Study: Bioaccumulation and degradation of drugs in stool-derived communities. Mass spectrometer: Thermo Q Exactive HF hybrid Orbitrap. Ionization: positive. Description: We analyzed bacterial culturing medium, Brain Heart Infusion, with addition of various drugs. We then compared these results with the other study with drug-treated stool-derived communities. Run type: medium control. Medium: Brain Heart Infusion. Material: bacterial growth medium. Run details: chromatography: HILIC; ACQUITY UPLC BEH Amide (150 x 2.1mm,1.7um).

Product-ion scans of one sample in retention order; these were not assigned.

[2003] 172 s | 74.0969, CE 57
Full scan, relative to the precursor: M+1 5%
74.0970/999|57.0705/202|56.0501/17

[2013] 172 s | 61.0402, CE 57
61.0402/999|54.7036/17|50.5430/17

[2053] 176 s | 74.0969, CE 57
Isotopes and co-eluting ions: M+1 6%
74.0969/999|57.0705/223|56.0502/12

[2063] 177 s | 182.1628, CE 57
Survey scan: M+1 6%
77.1096/999|182.1630/487|60.0562/252|123.1147/201|137.1415/90|165.1365/58|76.1033/52|119.1308/24

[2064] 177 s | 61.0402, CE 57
61.0402/999

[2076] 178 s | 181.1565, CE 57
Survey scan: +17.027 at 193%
76.1033/999|181.1566/495|60.0562/284|122.1084/209|136.1352/98|164.1298/70|75.0969/45

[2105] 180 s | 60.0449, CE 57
60.0450/999|60.0642/148|60.0813/110|60.0673/22

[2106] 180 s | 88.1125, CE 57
88.1125/999|70.0657/286|60.0813/181|60.0847/43|52.9330/38

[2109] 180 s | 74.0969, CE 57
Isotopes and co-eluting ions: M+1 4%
74.0969/999|57.0704/245|56.0500/15

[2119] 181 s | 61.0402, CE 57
61.0402/999|50.6317/13

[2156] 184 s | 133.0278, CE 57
97.6433/999|71.4262/996|91.0547/958|124.7121/902|53.8050/880

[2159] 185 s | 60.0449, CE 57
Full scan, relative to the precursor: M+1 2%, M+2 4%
60.0450/999|55.8519/17|54.9842/14|50.2477/13
